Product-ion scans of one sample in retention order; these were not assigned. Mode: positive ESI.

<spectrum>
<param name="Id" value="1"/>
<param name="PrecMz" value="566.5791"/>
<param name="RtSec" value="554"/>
<masses>281.2987 282.2790 283.2816 284.2924 299.3054 309.3257 310.3116 311.3163 312.3246 327.3384 328.3366 563.3787</masses>
<heights>128 969 161 26 248 101 999 214 43 142 58 29</heights>
</spectrum>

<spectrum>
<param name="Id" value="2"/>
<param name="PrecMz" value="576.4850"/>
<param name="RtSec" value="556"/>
<masses>87.0450 121.0635 166.0314 177.1572 200.1222 227.2032 228.2034 240.0005 244.0074 255.2300 256.2302 262.2094 407.7497 557.4137 559.4603 573.3655 574.3609 576.4820</masses>
<heights>352 89 106 81 106 999 198 98 120 106 92 106 87 112 145 195 120 234</heights>
</spectrum>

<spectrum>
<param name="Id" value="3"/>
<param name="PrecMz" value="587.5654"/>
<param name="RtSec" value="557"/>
<masses>81.0695 87.0432 89.0514 175.1304 179.0822 205.1114 237.2655 248.8397 250.1775 257.1383 311.2864 451.0184 467.8167 559.0184 571.3642 584.4630 584.6002 585.8964</masses>
<heights>755 571 591 591 571 571 877 571 673 571 734 571 755 571 714 999 734 571</heights>
</spectrum>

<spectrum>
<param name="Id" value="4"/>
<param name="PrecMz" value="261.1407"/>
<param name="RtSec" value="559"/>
<masses>138.0922 206.1071 234.0681 239.9214 244.0499</masses>
<heights>673 760 348 999 521</heights>
</spectrum>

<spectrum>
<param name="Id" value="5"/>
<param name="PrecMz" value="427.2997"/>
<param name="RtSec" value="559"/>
<masses>90.9786 165.0921 171.1571 177.0904 191.1034 191.9016 215.1783 221.0889 261.1340 273.0347 407.2390 411.2422 423.7600 425.1950 425.2849 425.3232 427.3020</masses>
<heights>138 101 84 74 81 54 81 99 62 44 59 72 69 42 64 89 999</heights>
</spectrum>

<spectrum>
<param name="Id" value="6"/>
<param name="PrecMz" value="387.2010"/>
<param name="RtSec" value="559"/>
<masses>97.1010 283.1415 311.1900 311.2188 328.2538 338.3332 339.3434 341.1915 342.1977 368.3914 378.1813 383.6649 385.2613 385.3296 387.1965</masses>
<heights>100 80 169 70 93 116 80 66 70 53 126 60 378 63 999</heights>
</spectrum>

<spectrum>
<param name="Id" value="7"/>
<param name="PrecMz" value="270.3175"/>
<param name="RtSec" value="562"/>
<masses>99.1183 102.0887 133.1037 179.1385 198.1881 251.1409 270.3145</masses>
<heights>70 54 67 70 62 62 999</heights>
</spectrum>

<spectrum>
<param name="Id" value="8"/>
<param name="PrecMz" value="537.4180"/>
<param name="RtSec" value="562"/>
<masses>198.8893 200.9682 215.1803 240.8864 255.2510 256.1993 281.2991 282.2784 283.2805 299.3045 300.3126 327.1936 368.7898 479.2987 479.3295 535.3240 535.5301 537.4099</masses>
<heights>83 104 95 92 81 92 173 999 294 380 81 89 95 104 144 138 83 225</heights>
</spectrum>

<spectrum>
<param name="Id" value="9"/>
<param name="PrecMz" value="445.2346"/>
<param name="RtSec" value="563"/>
<masses>175.1356 190.8949 199.0747 227.0669 269.8254 324.9843 338.3609 340.1182 371.2293 399.2417 400.2264 443.2469 443.3230</masses>
<heights>412 476 301 428 476 349 523 349 270 650 317 571 999</heights>
</spectrum>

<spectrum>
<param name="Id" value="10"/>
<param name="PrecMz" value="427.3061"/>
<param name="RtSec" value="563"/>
<masses>128.0892 175.1166 240.9836 261.1802 263.8438 277.1744 280.1865 298.3170 385.3482 392.3923 407.2186 425.0372 425.2573 425.3221 427.3073</masses>
<heights>72 110 55 75 104 64 61 104 72 58 72 49 58 46 999</heights>
</spectrum>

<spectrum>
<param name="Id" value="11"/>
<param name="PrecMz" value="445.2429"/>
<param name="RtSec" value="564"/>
<masses>133.0888 163.0009 196.8715 198.8448 199.0767 233.1708 235.1290 242.2870 309.2070 353.2330 385.3449 399.2519 400.2554 404.9744 442.9767 443.3297 445.2399</masses>
<heights>57 69 53 50 46 65 60 81 38 43 74 38 65 67 67 359 999</heights>
</spectrum>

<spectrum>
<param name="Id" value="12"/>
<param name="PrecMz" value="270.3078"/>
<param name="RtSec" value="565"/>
<masses>149.1349 212.2061 213.1426 228.0626 230.1380</masses>
<heights>722 666 749 999 943</heights>
</spectrum>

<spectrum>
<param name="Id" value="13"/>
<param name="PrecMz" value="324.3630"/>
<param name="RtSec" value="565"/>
<masses>87.0439 97.0985 157.0067 185.0581 200.1696 203.1263 279.1813 282.3194 284.9692 307.2506 322.3007 322.3484 324.3613</masses>
<heights>87 40 58 72 58 36 33 54 38 63 38 188 999</heights>
</spectrum>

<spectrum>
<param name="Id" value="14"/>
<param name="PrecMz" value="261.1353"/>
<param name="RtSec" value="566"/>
<masses>87.0414 90.9761 122.1045 156.1786 200.0816 235.0806</masses>
<heights>500 999 659 380 360 640</heights>
</spectrum>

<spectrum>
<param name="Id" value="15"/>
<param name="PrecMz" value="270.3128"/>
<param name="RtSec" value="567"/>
<masses>85.1022 93.0707 104.0657 124.0871 151.1481 185.0920 225.1157 230.1439 233.0824 233.8531 236.2140 254.2560 270.3146</masses>
<heights>42 71 38 46 36 65 53 44 65 76 53 63 999</heights>
</spectrum>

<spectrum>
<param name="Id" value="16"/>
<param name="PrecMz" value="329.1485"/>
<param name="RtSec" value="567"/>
<masses>148.0892 162.9041 212.0446 239.1397 264.2350 265.1531 283.1556 292.3008 306.8436 327.2491 327.3010 327.3792</masses>
<heights>345 177 215 196 215 215 280 243 205 299 215 999</heights>
</spectrum>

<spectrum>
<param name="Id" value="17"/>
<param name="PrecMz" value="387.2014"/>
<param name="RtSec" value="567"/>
<masses>89.0610 109.0730 284.0700 341.1900 342.1943 371.2317 372.2255 385.2208 385.2586 385.2993 385.3530 387.1961</masses>
<heights>141 119 65 119 87 81 49 49 227 68 130 999</heights>
</spectrum>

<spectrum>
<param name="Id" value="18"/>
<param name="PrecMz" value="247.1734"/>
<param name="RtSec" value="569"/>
<masses>123.8593 124.0873 125.0268 125.0888 148.0896 149.0912 165.1086 172.1140 189.1141 206.1324 207.1462 211.2072 213.9113</masses>
<heights>25 999 23 85 124 30 22 28 68 22 30 37 22</heights>
</spectrum>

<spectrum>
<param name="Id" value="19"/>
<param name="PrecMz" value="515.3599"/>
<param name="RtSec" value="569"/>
<masses>168.1738 181.9481 185.1872 185.9509 188.9078 190.9041 216.1223 242.2490 244.1528 283.2654 390.7438 398.1389 501.3293 512.4924 512.6155 513.3774 513.5259 515.3531</masses>
<heights>112 162 103 118 125 112 96 125 90 109 165 100 93 134 87 78 125 999</heights>
</spectrum>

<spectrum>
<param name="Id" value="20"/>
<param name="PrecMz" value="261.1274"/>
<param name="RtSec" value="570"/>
<masses>138.1029 146.0745 163.0779 180.1455 205.1207 217.0779 259.0804 261.1291</masses>
<heights>93 77 49 82 82 75 64 999</heights>
</spectrum>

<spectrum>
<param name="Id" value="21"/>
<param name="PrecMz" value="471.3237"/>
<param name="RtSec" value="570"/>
<masses>88.0472 89.0563 104.9946 138.1017 140.0688 166.0937 221.1431 283.1613 300.9288 305.0775 337.2438 363.1682 412.3293 435.1833 459.2719 468.3455 469.3085 469.3879</masses>
<heights>846 615 641 666 564 846 589 589 615 717 923 769 666 641 641 999 589 820</heights>
</spectrum>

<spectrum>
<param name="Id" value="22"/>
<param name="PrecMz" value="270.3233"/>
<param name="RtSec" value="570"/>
<masses>105.9363 148.0890 159.0721 189.1152 213.1198 214.1169 230.1421 243.1253</masses>
<heights>999 999 593 562 812 562 749 562</heights>
</spectrum>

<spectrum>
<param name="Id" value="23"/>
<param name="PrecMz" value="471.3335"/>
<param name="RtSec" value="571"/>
<masses>139.0562 141.0927 153.1084 203.0467 242.9137 274.9529 410.1785 413.2573 424.9502 436.3575 453.7845 453.8739 468.3519 468.5287 469.2368 469.3293 469.3619 469.4624</masses>
<heights>345 241 230 253 413 253 299 230 287 379 218 299 287 264 218 287 999 264</heights>
</spectrum>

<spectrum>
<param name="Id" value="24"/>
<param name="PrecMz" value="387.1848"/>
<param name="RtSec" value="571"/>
<masses>126.0625 127.0774 158.9610 197.1166 216.9207 235.2493 289.2361 311.1590 327.8272 331.6804 341.1948 345.0016 371.2261 371.2608 384.7676 385.1779 385.2570 385.3537</masses>
<heights>250 271 185 348 467 326 228 369 195 391 999 434 228 293 195 315 640 206</heights>
</spectrum>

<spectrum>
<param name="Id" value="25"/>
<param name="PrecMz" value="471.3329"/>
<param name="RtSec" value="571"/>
<masses>229.0463 277.8302 304.9811 335.1897 423.3406 425.0533 429.2382 436.4904 452.3574 468.2629 468.3855 468.5395 469.3252 469.3500 469.3881 471.3326</masses>
<heights>73 40 53 58 120 42 66 60 77 47 51 42 84 100 38 999</heights>
</spectrum>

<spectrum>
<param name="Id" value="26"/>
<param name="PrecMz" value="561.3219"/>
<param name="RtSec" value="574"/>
<masses>125.0706 158.9618 199.1360 226.9453 233.0632 267.9516 281.3026 282.2783 299.3210 310.3123 331.2422 401.2294 515.3209 549.8168 559.3278 559.3819 559.5192 561.3289</masses>
<heights>90 90 112 103 87 93 87 414 115 252 93 90 128 103 202 999 230 846</heights>
</spectrum>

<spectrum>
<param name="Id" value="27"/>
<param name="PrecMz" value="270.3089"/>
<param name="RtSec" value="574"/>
<masses>91.0538 240.9147</masses>
<heights>799 999</heights>
</spectrum>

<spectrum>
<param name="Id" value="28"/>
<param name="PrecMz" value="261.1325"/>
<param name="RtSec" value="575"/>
<masses>124.0879 156.0838 163.0744 176.0077 196.9764 203.0668 220.1291 243.0570</masses>
<heights>999 606 606 696 848 999 727 515</heights>
</spectrum>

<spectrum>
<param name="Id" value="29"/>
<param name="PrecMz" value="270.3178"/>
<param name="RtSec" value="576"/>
<masses>85.0621 85.1014 183.0668 251.1103 252.1057 268.3044 270.3139</masses>
<heights>48 67 34 40 38 57 999</heights>
</spectrum>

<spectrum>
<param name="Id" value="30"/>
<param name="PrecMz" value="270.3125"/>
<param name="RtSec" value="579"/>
<masses>87.0452 230.1321 233.0844 255.1967 267.8557 270.3149</masses>
<heights>94 62 54 62 94 999</heights>
</spectrum>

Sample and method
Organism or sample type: Homo sapiens
MS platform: maXis impact HD
Preparation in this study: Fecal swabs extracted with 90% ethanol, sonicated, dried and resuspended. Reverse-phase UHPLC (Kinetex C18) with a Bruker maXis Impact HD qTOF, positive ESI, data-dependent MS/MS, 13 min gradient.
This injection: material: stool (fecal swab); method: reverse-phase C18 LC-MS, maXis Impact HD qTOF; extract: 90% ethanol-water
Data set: American Gut Phase 1 - Metabolomics
